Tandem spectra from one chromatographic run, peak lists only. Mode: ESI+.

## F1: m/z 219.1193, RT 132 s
176.925 ... 418
183.095 ... 479
186.925 ... 398
202.944 ... 438
204.919 ... 357
206.918 ... 459
217.105 ... 999

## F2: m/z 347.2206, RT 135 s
110.032 ... 136
139.042 ... 151
153.058 ... 181
154.056 ... 154
154.093 ... 125
175.051 ... 151
179.091 ... 163
185.052 ... 160
185.081 ... 999
186.082 ... 157
202.077 ... 125
221.089 ... 178
266.024 ... 133
268.059 ... 151

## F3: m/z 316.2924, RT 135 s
100.002 ... 709
123.118 ... 768
134.915 ... 768
143.090 ... 753
167.071 ... 724
182.094 ... 768
184.168 ... 753
194.056 ... 999
206.974 ... 796
208.101 ... 739
227.091 ... 840
263.088 ... 724
269.110 ... 724
283.087 ... 768

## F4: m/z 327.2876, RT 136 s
177.118 ... 267
185.144 ... 246
210.156 ... 246
213.864 ... 305
217.092 ... 219
237.009 ... 358
259.063 ... 240
264.870 ... 251
267.268 ... 550
285.279 ... 999
292.991 ... 262
308.187 ... 240
310.097 ... 299
311.124 ... 230

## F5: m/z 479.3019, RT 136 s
95.093 ... 238
115.038 ... 238
154.974 ... 280
184.095 ... 238
185.081 ... 408
191.085 ... 234
194.059 ... 238
209.076 ... 527
211.757 ... 225
227.092 ... 999
267.187 ... 225
299.047 ... 257
299.122 ... 261
407.098 ... 280

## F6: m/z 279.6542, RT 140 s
108.041 ... 647
110.971 ... 492
141.071 ... 535
159.078 ... 619
167.110 ... 732
212.960 ... 577
223.049 ... 591
238.900 ... 703
243.005 ... 619
251.090 ... 492
259.063 ... 661
268.073 ... 872
269.022 ... 535
277.035 ... 999

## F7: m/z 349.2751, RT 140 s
109.026 ... 309
112.015 ... 427
135.083 ... 472
139.034 ... 345
153.038 ... 463
154.062 ... 418
155.038 ... 309
185.081 ... 999
186.079 ... 772
194.839 ... 391
211.066 ... 309
212.984 ... 327
253.178 ... 354
293.120 ... 400

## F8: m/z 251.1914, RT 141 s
115.950 ... 626
121.978 ... 762
159.121 ... 695
182.971 ... 965
187.984 ... 678
189.009 ... 745
194.007 ... 999
199.039 ... 796
208.081 ... 796
211.922 ... 847
214.156 ... 864
223.040 ... 898
232.078 ... 643
249.145 ... 779

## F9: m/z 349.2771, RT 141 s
125.059 ... 999
139.044 ... 481
150.982 ... 698
154.076 ... 518
170.056 ... 530
185.085 ... 867
185.158 ... 530
205.101 ... 698
210.084 ... 590
229.120 ... 470
251.102 ... 554
257.941 ... 481
285.098 ... 542
289.141 ... 506

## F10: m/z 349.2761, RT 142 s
96.083 ... 706
122.031 ... 500
159.081 ... 568
184.930 ... 568
185.049 ... 878
191.102 ... 637
205.050 ... 345
211.068 ... 482
212.074 ... 999
267.116 ... 723
290.072 ... 810
311.009 ... 586
311.121 ... 689
332.127 ... 895

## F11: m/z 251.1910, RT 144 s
104.924 ... 532
111.021 ... 935
120.022 ... 999
123.097 ... 613
125.092 ... 725
135.077 ... 758
139.989 ... 806
159.096 ... 838
159.913 ... 564
198.863 ... 741
209.001 ... 628
219.097 ... 419
232.075 ... 596
248.822 ... 419

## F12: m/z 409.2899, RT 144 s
170.167 ... 698
183.068 ... 872
203.086 ... 714
235.114 ... 698
251.125 ... 682
261.140 ... 729
307.182 ... 682
323.230 ... 856
329.063 ... 777
342.190 ... 809
356.092 ... 745
362.065 ... 999
366.958 ... 840
368.209 ... 682

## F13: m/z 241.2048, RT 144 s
99.950 ... 546
131.023 ... 531
139.077 ... 608
153.053 ... 578
154.096 ... 624
162.921 ... 655
194.013 ... 640
197.026 ... 593
198.131 ... 655
205.081 ... 687
207.029 ... 999
221.984 ... 562
239.082 ... 796
239.125 ... 578

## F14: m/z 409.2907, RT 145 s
135.044 ... 711
223.136 ... 898
250.066 ... 796
261.166 ... 745
276.136 ... 728
293.171 ... 898
300.964 ... 813
351.719 ... 999
355.056 ... 677
370.224 ... 864
370.358 ... 677
374.899 ... 847
383.080 ... 762
394.083 ... 948

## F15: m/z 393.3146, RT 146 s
149.962 ... 660
153.018 ... 693
199.956 ... 870
234.729 ... 935
286.185 ... 757
303.077 ... 693
309.043 ... 677
325.948 ... 935
329.160 ... 806
333.118 ... 709
336.227 ... 999
390.953 ... 709
391.169 ... 806
391.271 ... 741

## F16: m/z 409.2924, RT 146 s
110.927 ... 745
136.059 ... 627
262.986 ... 593
281.104 ... 694
293.039 ... 508
293.932 ... 999
299.126 ... 694
299.157 ... 542
319.076 ... 711
337.016 ... 931
344.679 ... 559
351.111 ... 745
366.070 ... 576
407.187 ... 627

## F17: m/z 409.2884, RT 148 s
124.040 ... 758
181.084 ... 741
183.076 ... 689
194.040 ... 844
251.074 ... 654
252.783 ... 809
267.130 ... 999
336.030 ... 654
344.162 ... 792
352.836 ... 878
363.156 ... 861
363.205 ... 878
382.002 ... 861
406.721 ... 792

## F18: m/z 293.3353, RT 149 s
102.062 ... 549
118.085 ... 593
146.818 ... 516
160.132 ... 999
161.135 ... 549
175.096 ... 483
189.045 ... 450
209.940 ... 494
238.996 ... 581
244.954 ... 516
245.091 ... 571
250.063 ... 472
277.108 ... 472
278.222 ... 549

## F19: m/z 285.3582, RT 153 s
121.097 ... 337
126.015 ... 331
130.073 ... 253
132.973 ... 318
162.000 ... 292
182.949 ... 253
227.079 ... 324
243.049 ... 285
247.138 ... 292
247.875 ... 253
251.085 ... 285
265.145 ... 260
267.168 ... 370
283.146 ... 999

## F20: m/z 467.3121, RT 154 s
137.061 ... 696
151.038 ... 517
154.130 ... 714
168.960 ... 678
183.974 ... 749
209.951 ... 785
210.753 ... 999
277.787 ... 642
283.139 ... 589
287.111 ... 607
287.202 ... 535
387.251 ... 660
417.210 ... 607
438.955 ... 821

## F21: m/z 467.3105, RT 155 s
124.044 ... 731
191.124 ... 999
228.121 ... 820
232.066 ... 874
234.077 ... 785
286.282 ... 731
292.970 ... 731
293.257 ... 785
349.923 ... 767
370.194 ... 999
413.948 ... 874
420.684 ... 963
425.116 ... 820
464.171 ... 838

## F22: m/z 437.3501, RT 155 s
223.127 ... 625
239.045 ... 732
243.045 ... 535
266.138 ... 589
272.999 ... 535
278.103 ... 660
305.098 ... 571
311.030 ... 999
351.152 ... 820
379.048 ... 820
406.657 ... 589
417.238 ... 713
435.161 ... 750
435.709 ... 696

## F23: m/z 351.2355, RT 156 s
188.072 ... 954
218.190 ... 910
260.044 ... 821
268.063 ... 844
289.090 ... 910
290.238 ... 178
291.195 ... 355
349.164 ... 977
349.197 ... 999
349.223 ... 311

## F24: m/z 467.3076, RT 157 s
115.039 ... 886
212.012 ... 697
224.925 ... 961
231.921 ... 547
261.124 ... 792
283.143 ... 829
288.836 ... 754
303.121 ... 566
318.067 ... 622
339.196 ... 547
355.983 ... 867
379.001 ... 999
439.142 ... 829
465.128 ... 829

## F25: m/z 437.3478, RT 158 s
134.098 ... 767
139.032 ... 565
151.033 ... 767
203.057 ... 593
228.010 ... 593
250.091 ... 637
255.924 ... 753
291.208 ... 579
323.159 ... 680
359.981 ... 651
376.113 ... 637
389.035 ... 680
403.161 ... 868
435.181 ... 999

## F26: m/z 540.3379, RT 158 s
133.872 ... 612
140.982 ... 805
151.077 ... 999
221.083 ... 870
231.990 ... 983
265.136 ... 757
307.153 ... 757
333.710 ... 580
367.102 ... 677
377.152 ... 628
480.244 ... 934
482.977 ... 725
509.983 ... 580
511.997 ... 628

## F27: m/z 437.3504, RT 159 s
83.023 ... 876
121.066 ... 824
198.077 ... 701
204.071 ... 719
264.087 ... 841
293.857 ... 789
307.112 ... 719
330.870 ... 859
349.008 ... 754
352.197 ... 719
376.109 ... 684
382.948 ... 964
392.126 ... 999
396.797 ... 754

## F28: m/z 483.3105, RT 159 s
137.060 ... 657
138.062 ... 552
148.050 ... 618
205.098 ... 683
211.097 ... 644
237.904 ... 578
250.074 ... 578
307.094 ... 539
316.124 ... 999
322.061 ... 500
362.110 ... 933
366.977 ... 500
386.065 ... 513
454.079 ... 565

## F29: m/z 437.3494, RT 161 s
110.071 ... 714
160.066 ... 642
206.060 ... 749
251.115 ... 821
265.097 ... 660
277.009 ... 642
302.298 ... 660
327.073 ... 696
367.183 ... 999
369.138 ... 767
392.662 ... 874
393.404 ... 945
415.780 ... 678
419.261 ... 696

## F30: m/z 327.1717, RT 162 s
153.171 ... 465
175.038 ... 363
181.056 ... 575
205.053 ... 397
252.049 ... 370
257.056 ... 349
267.155 ... 438
267.263 ... 465
275.203 ... 376
280.074 ... 780
285.279 ... 999
309.070 ... 342
309.177 ... 390
325.158 ... 479

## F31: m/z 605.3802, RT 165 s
151.033 ... 622
260.016 ... 791
278.106 ... 848
302.073 ... 735
304.117 ... 999
305.959 ... 867
349.082 ... 660
359.102 ... 754
412.076 ... 660
444.119 ... 848
448.112 ... 622
505.664 ... 810
563.159 ... 905
603.189 ... 735

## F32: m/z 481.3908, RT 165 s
122.035 ... 618
133.026 ... 745
139.077 ... 888
173.058 ... 698
202.091 ... 682
223.070 ... 713
231.049 ... 698
237.092 ... 634
253.090 ... 634
316.136 ... 698
391.110 ... 999
407.014 ... 682
413.103 ... 888
481.392 ... 634

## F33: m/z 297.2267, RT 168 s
145.063 ... 236
146.074 ... 251
173.063 ... 266
195.125 ... 271
210.072 ... 261
211.073 ... 999
223.046 ... 277
245.100 ... 323
256.058 ... 230
257.248 ... 584
258.075 ... 266
267.089 ... 518
279.134 ... 312
295.150 ... 307

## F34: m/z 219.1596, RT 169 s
114.957 ... 924
141.072 ... 981
144.967 ... 999
145.900 ... 867
162.807 ... 962
163.111 ... 660
169.069 ... 792
176.087 ... 867
180.958 ... 754
184.938 ... 999
186.061 ... 716
209.004 ... 735
211.092 ... 641
217.103 ... 867

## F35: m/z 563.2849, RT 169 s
123.051 ... 999
207.809 ... 814
214.902 ... 722
267.149 ... 648
338.072 ... 870
365.081 ... 648
380.145 ... 851
419.705 ... 740
424.923 ... 740
460.868 ... 740
462.090 ... 833
541.604 ... 796
543.301 ... 722
548.266 ... 648

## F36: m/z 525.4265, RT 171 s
112.087 ... 554
125.072 ... 510
138.034 ... 521
199.063 ... 630
205.158 ... 554
219.108 ... 999
220.102 ... 956
325.190 ... 608
339.108 ... 510
343.107 ... 619
362.224 ... 619
470.038 ... 586
483.284 ... 641
499.459 ... 543

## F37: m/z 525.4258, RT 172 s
104.898 ... 567
225.965 ... 702
268.090 ... 581
281.144 ... 621
313.097 ... 581
322.090 ... 634
344.133 ... 567
373.086 ... 783
430.442 ... 756
446.904 ... 608
475.707 ... 581
484.681 ... 608
506.264 ... 594
523.244 ... 999

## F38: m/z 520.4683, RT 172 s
123.049 ... 283
177.110 ... 459
219.100 ... 226
237.117 ... 276
248.985 ... 226
306.757 ... 289
327.192 ... 239
338.878 ... 270
415.022 ... 295
433.009 ... 245
458.066 ... 251
485.290 ... 270
503.305 ... 999
504.296 ... 283

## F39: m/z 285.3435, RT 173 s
121.027 ... 548
123.044 ... 561
128.902 ... 753
131.089 ... 643
145.053 ... 753
152.986 ... 548
195.106 ... 575
247.239 ... 548
254.215 ... 575
263.009 ... 575
265.172 ... 725
267.165 ... 575
267.224 ... 657
283.146 ... 999

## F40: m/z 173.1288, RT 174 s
94.116 ... 526
98.962 ... 648
106.970 ... 526
129.117 ... 648
130.009 ... 543
132.009 ... 631
133.003 ... 508
133.920 ... 508
133.987 ... 333
144.058 ... 771
155.016 ... 999
158.123 ... 368
171.095 ... 736

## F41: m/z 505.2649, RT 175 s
123.047 ... 852
125.128 ... 808
134.029 ... 764
177.163 ... 690
181.046 ... 808
211.080 ... 735
223.954 ... 808
291.117 ... 749
413.250 ... 793
440.399 ... 999
447.320 ... 778
448.145 ... 837
456.176 ... 720
489.305 ... 675

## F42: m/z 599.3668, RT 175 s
110.042 ... 999
155.063 ... 837
197.040 ... 661
205.046 ... 881
262.157 ... 720
263.088 ... 646
295.195 ... 617
323.137 ... 602
325.190 ... 793
327.116 ... 602
435.163 ... 646
477.157 ... 661
500.220 ... 896
551.182 ... 632

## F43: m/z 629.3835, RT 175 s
167.072 ... 518
206.989 ... 617
237.015 ... 580
269.035 ... 518
311.149 ... 568
327.120 ... 530
331.095 ... 617
346.166 ... 679
366.154 ... 580
375.099 ... 518
389.113 ... 518
500.576 ... 999
516.759 ... 506
520.157 ... 543

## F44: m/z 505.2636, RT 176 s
162.010 ... 629
165.082 ... 539
181.052 ... 999
182.049 ... 528
187.044 ... 550
209.162 ... 539
325.093 ... 505
331.102 ... 505
381.046 ... 516
415.087 ... 719
434.178 ... 617
441.920 ... 516
503.108 ... 584
503.175 ... 707

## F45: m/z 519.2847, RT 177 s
145.053 ... 702
248.150 ... 765
276.052 ... 702
319.972 ... 671
323.105 ... 577
325.065 ... 702
361.024 ... 687
371.355 ... 577
377.114 ... 749
417.019 ... 734
426.130 ... 593
447.173 ... 655
478.005 ... 999
501.137 ... 874

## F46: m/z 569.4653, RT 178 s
97.973 ... 923
210.095 ... 961
219.100 ... 735
221.072 ... 791
357.027 ... 980
425.153 ... 999
430.929 ... 867
438.793 ... 716
444.178 ... 791
445.479 ... 830
478.106 ... 848
480.000 ... 942
567.091 ... 791
567.201 ... 810

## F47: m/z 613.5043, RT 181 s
166.099 ... 963
167.064 ... 709
181.049 ... 799
223.076 ... 672
229.084 ... 999
234.074 ... 727
235.053 ... 854
239.058 ... 799
284.118 ... 781
287.135 ... 745
368.183 ... 763
427.219 ... 745
500.443 ... 927
520.089 ... 799

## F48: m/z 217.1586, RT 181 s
109.065 ... 771
159.043 ... 701
170.061 ... 876
174.990 ... 719
177.005 ... 894
178.881 ... 614
183.055 ... 876
215.077 ... 964
215.103 ... 999

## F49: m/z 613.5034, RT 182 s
133.068 ... 982
167.067 ... 930
180.982 ... 896
192.036 ... 896
213.103 ... 775
267.152 ... 741
277.088 ... 930
285.018 ... 775
327.178 ... 758
371.236 ... 758
469.914 ... 810
540.624 ... 999
553.100 ... 810
569.202 ... 913

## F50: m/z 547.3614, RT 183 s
187.039 ... 799
207.058 ... 882
273.095 ... 765
301.112 ... 999
329.168 ... 849
371.183 ... 799
412.089 ... 732
416.179 ... 849
503.202 ... 765
526.536 ... 882
531.754 ... 749
540.707 ... 732
544.202 ... 865
545.224 ... 799

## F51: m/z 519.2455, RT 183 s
151.036 ... 781
268.158 ... 671
276.059 ... 687
317.036 ... 843
444.069 ... 749
467.510 ... 765
472.177 ... 703
480.489 ... 718
489.468 ... 734
490.887 ... 999
498.499 ... 703
513.896 ... 671
514.311 ... 671
517.497 ... 703

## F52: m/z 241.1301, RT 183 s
113.058 ... 405
143.112 ... 344
159.066 ... 413
164.891 ... 353
169.978 ... 560
178.010 ... 353
179.111 ... 396
180.036 ... 362
181.045 ... 999
187.080 ... 456
201.990 ... 500
205.113 ... 362
211.072 ... 611
223.097 ... 439

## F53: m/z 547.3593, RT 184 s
131.087 ... 506
163.107 ... 662
182.057 ... 602
183.101 ... 493
187.007 ... 650
337.020 ... 722
425.140 ... 999
443.001 ... 626
458.130 ... 590
478.585 ... 602
490.958 ... 530
508.982 ... 638
519.509 ... 530
529.247 ... 530

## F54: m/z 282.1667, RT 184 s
97.026 ... 645
111.076 ... 768
205.081 ... 815
219.206 ... 707
222.049 ... 630
227.197 ... 584
245.139 ... 999
247.236 ... 645
248.235 ... 630
249.108 ... 676
265.137 ... 630
265.255 ... 615
267.153 ... 599
280.081 ... 630

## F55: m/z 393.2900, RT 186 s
123.119 ... 818
227.028 ... 781
227.061 ... 690
229.000 ... 763
264.171 ... 945
301.096 ... 999
302.094 ... 727
307.087 ... 963
315.083 ... 763
330.176 ... 945
335.144 ... 727
335.917 ... 799
339.193 ... 727
351.148 ... 799

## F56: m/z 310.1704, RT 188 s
114.951 ... 904
128.083 ... 999
152.079 ... 885
177.060 ... 791
181.030 ... 904
193.129 ... 999
205.090 ... 942
209.073 ... 961
211.075 ... 848
251.245 ... 810
253.112 ... 923
263.070 ... 848
263.096 ... 848
277.085 ... 980

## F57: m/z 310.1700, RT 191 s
193.066 ... 640
201.083 ... 562
211.066 ... 796
217.091 ... 827
225.108 ... 640
229.058 ... 609
238.120 ... 640
245.063 ... 999
252.028 ... 702
253.147 ... 546
275.207 ... 640
287.992 ... 546
294.178 ... 765
307.695 ... 609

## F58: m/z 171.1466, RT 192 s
96.937 ... 444
97.104 ... 500
104.994 ... 211
107.084 ... 477
108.091 ... 621
117.071 ... 422
125.095 ... 999
126.101 ... 377
143.102 ... 500
150.015 ... 211
157.054 ... 500
160.051 ... 411
168.035 ... 333

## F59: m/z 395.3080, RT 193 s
145.096 ... 708
177.065 ... 999
189.088 ... 944
196.102 ... 708
207.095 ... 763
235.168 ... 763
262.018 ... 835
291.117 ... 872
321.169 ... 963
331.225 ... 817
336.033 ... 763
380.122 ... 799
392.319 ... 726
393.163 ... 708

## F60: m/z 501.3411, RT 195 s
135.044 ... 680
219.008 ... 600
267.204 ... 586
271.089 ... 613
338.098 ... 813
372.041 ... 573
382.982 ... 613
443.037 ... 666
443.310 ... 666
451.149 ... 680
498.694 ... 746
498.809 ... 586
499.205 ... 999
499.681 ... 639

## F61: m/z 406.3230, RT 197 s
141.029 ... 999
251.115 ... 666
254.142 ... 729
255.091 ... 793
291.002 ... 666
307.286 ... 745
334.060 ... 856
347.218 ... 666
351.193 ... 697
373.036 ... 729
395.225 ... 904
395.720 ... 856
396.231 ... 666
404.137 ... 856

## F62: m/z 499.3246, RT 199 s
137.054 ... 879
140.048 ... 899
151.039 ... 999
167.103 ... 859
181.043 ... 979
205.994 ... 859
209.148 ... 959
215.048 ... 899
289.178 ... 859
313.087 ... 919
314.182 ... 859
365.090 ... 899
409.104 ... 879
481.278 ... 919

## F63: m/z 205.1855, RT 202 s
109.009 ... 722
111.115 ... 261
119.088 ... 646
157.990 ... 615
178.113 ... 861
179.121 ... 677
186.115 ... 507
191.022 ... 554
192.002 ... 753
199.767 ... 677
203.173 ... 999

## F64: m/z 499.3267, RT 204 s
97.029 ... 199
142.056 ... 199
151.040 ... 999
152.036 ... 224
154.060 ... 212
169.054 ... 648
185.086 ... 377
191.071 ... 250
207.886 ... 203
313.096 ... 347
314.091 ... 241
346.665 ... 229
443.180 ... 199
461.162 ... 250

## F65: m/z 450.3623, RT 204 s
208.828 ... 602
213.001 ... 725
227.064 ... 684
230.099 ... 999
285.094 ... 643
290.997 ... 602
311.033 ... 712
314.669 ... 725
349.066 ... 698
386.084 ... 684
439.742 ... 821
441.760 ... 684
447.761 ... 616
448.271 ... 767

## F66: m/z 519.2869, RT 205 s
115.057 ... 741
150.054 ... 693
175.032 ... 612
188.967 ... 645
200.980 ... 693
246.963 ... 854
263.941 ... 854
279.933 ... 789
285.063 ... 854
372.962 ... 628
405.228 ... 757
447.171 ... 628
489.492 ... 757
498.521 ... 999

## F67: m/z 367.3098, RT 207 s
157.123 ... 565
173.086 ... 539
197.117 ... 460
211.027 ... 486
211.091 ... 539
251.130 ... 999
268.114 ... 486
287.882 ... 539
309.164 ... 670
347.190 ... 565
349.195 ... 604
359.262 ... 473
365.135 ... 618
365.198 ... 552

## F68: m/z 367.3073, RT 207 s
128.917 ... 386
170.988 ... 445
190.244 ... 428
197.074 ... 369
205.137 ... 386
211.068 ... 386
249.138 ... 394
251.054 ... 386
251.124 ... 999
308.116 ... 386
309.021 ... 369
309.160 ... 890
317.172 ... 378
365.142 ... 403

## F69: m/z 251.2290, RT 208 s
96.892 ... 879
111.059 ... 859
128.983 ... 759
138.816 ... 719
153.096 ... 779
193.087 ... 799
229.990 ... 999
234.146 ... 759
234.997 ... 959
249.147 ... 639

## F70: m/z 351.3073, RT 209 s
181.820 ... 632
218.178 ... 632
226.893 ... 556
235.091 ... 607
283.993 ... 733
286.864 ... 632
287.127 ... 619
289.197 ... 594
293.136 ... 632
311.025 ... 619
313.279 ... 658
335.219 ... 582
349.168 ... 746
349.200 ... 999

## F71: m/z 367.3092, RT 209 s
135.044 ... 569
139.934 ... 544
151.072 ... 506
182.180 ... 620
193.079 ... 632
213.006 ... 582
236.017 ... 595
251.122 ... 835
274.028 ... 582
293.133 ... 835
304.154 ... 582
309.242 ... 506
326.942 ... 506
365.193 ... 999

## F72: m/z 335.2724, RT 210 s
77.083 ... 615
138.057 ... 645
165.017 ... 722
195.075 ... 707
221.148 ... 691
248.071 ... 661
257.065 ... 691
263.046 ... 584
273.067 ... 600
291.146 ... 568
295.078 ... 753
309.819 ... 999
319.288 ... 676
326.101 ... 738

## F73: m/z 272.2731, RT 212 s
121.068 ... 926
142.129 ... 999
165.076 ... 763
171.077 ... 835
171.103 ... 890
172.083 ... 908
174.982 ... 926
185.092 ... 926
201.096 ... 908
221.086 ... 908
229.213 ... 890
231.084 ... 799
236.733 ... 817
237.030 ... 817

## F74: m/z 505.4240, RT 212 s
130.041 ... 806
221.130 ... 754
252.166 ... 806
254.160 ... 981
267.102 ... 789
280.080 ... 771
292.990 ... 754
297.239 ... 841
319.178 ... 912
358.973 ... 771
441.245 ... 789
458.158 ... 806
495.334 ... 999
503.313 ... 946

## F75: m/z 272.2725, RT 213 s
119.029 ... 505
121.070 ... 505
146.993 ... 463
147.079 ... 484
158.085 ... 546
171.079 ... 515
198.239 ... 515
199.081 ... 474
212.043 ... 453
213.127 ... 999
214.924 ... 536
215.147 ... 597
221.772 ... 628
223.007 ... 484

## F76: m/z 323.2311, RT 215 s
77.894 ... 533
137.014 ... 746
153.084 ... 453
172.995 ... 599
220.158 ... 719
249.157 ... 693
265.132 ... 479
267.008 ... 466
267.265 ... 639
285.286 ... 999
288.183 ... 652
312.139 ... 519
321.135 ... 453
321.167 ... 559

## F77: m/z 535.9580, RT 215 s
155.097 ... 833
169.066 ... 636
221.962 ... 757
277.051 ... 742
355.892 ... 999
369.091 ... 636
397.237 ... 681
494.299 ... 621
512.019 ... 681
518.206 ... 666
525.835 ... 787
533.161 ... 621
533.264 ... 833
534.302 ... 681

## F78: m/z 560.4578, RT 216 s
177.115 ... 564
249.138 ... 729
274.071 ... 517
318.205 ... 517
351.961 ... 811
362.927 ... 576
410.094 ... 529
462.120 ... 505
519.521 ... 658
549.321 ... 541
556.322 ... 658
557.287 ... 553
557.824 ... 999
558.327 ... 799

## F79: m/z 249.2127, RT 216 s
191.113 ... 227
208.764 ... 953
209.150 ... 931
210.008 ... 885
215.141 ... 999
226.989 ... 908
229.092 ... 295
247.104 ... 795
247.132 ... 704
247.210 ... 772

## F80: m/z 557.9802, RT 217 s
124.077 ... 999
133.088 ... 835
151.114 ... 763
166.093 ... 817
191.033 ... 926
223.153 ... 799
269.185 ... 763
329.026 ... 817
375.167 ... 999
377.835 ... 781
466.102 ... 781
483.103 ... 944
499.600 ... 980
556.223 ... 999

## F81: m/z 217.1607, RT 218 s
98.057 ... 531
138.980 ... 414
165.005 ... 372
174.028 ... 329
174.988 ... 999
176.930 ... 361
177.089 ... 372
179.072 ... 638
197.120 ... 457
199.176 ... 319
215.088 ... 308

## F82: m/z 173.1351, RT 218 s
99.984 ... 999
100.051 ... 587
111.870 ... 412
130.009 ... 729
133.005 ... 888
137.019 ... 745
157.104 ... 491
173.134 ... 476

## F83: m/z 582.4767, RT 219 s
137.061 ... 843
227.148 ... 890
268.094 ... 781
309.078 ... 796
339.115 ... 781
340.118 ... 827
352.133 ... 796
370.162 ... 796
431.023 ... 874
492.571 ... 999
493.163 ... 890
560.653 ... 812
579.419 ... 812
579.839 ... 968

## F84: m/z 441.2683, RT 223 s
97.063 ... 686
108.091 ... 775
123.049 ... 686
171.025 ... 820
233.157 ... 999
247.060 ... 746
258.052 ... 730
261.255 ... 775
265.074 ... 820
310.125 ... 775
381.131 ... 686
388.160 ... 895
389.105 ... 686
400.998 ... 730

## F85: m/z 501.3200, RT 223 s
147.025 ... 173
163.078 ... 132
175.077 ... 141
231.036 ... 129
251.090 ... 151
307.094 ... 201
371.032 ... 138
383.259 ... 122
406.139 ... 132
441.149 ... 999
442.161 ... 528
443.138 ... 122
498.321 ... 170
499.307 ... 129

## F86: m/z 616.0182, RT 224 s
81.973 ... 489
193.788 ... 565
330.103 ... 456
361.720 ... 565
387.231 ... 500
403.229 ... 663
405.157 ... 565
413.236 ... 521
445.092 ... 565
503.134 ... 565
567.166 ... 619
585.668 ... 467
596.141 ... 489
612.863 ... 999

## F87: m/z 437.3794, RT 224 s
163.081 ... 666
166.091 ... 888
188.107 ... 819
205.081 ... 874
207.086 ... 902
209.075 ... 624
217.080 ... 999
243.151 ... 791
250.815 ... 708
292.946 ... 638
353.157 ... 597
383.134 ... 638
401.152 ... 943
435.249 ... 902

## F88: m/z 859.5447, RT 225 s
201.133 ... 203
206.054 ... 217
353.075 ... 236
359.056 ... 251
359.113 ... 208
441.145 ... 999
442.150 ... 270
442.328 ... 222
443.169 ... 232
667.185 ... 227
771.262 ... 208
772.052 ... 304
849.306 ... 208
856.297 ... 299

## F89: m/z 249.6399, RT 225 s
98.986 ... 633
172.002 ... 616
182.877 ... 716
198.035 ... 566
204.065 ... 599
206.914 ... 733
217.802 ... 999
228.846 ... 700
232.072 ... 799
233.119 ... 883
233.180 ... 866
239.063 ... 750
247.124 ... 633
248.137 ... 649

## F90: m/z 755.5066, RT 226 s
205.047 ... 326
213.056 ... 390
321.205 ... 369
323.076 ... 376
337.140 ... 999
338.147 ... 680
349.130 ... 354
358.084 ... 326
432.259 ... 305
460.188 ... 361
493.203 ... 361
547.185 ... 326
675.279 ... 354
752.298 ... 319

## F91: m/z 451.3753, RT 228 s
133.093 ... 621
248.034 ... 577
257.822 ... 766
276.155 ... 544
287.175 ... 666
325.158 ... 633
375.207 ... 566
391.744 ... 555
403.289 ... 588
409.108 ... 677
409.149 ... 566
433.278 ... 544
447.282 ... 610
449.196 ... 999

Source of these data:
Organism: Homo sapiens
MS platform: maXis
Preparation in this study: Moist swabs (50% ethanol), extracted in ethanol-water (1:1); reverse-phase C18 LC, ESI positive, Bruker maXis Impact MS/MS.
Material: skin swab
Clinical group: healthy
Extract: ethanol-water (1:1)
Method: electrospray ionization (positive), C18 reverse phase, maXis Impact
Data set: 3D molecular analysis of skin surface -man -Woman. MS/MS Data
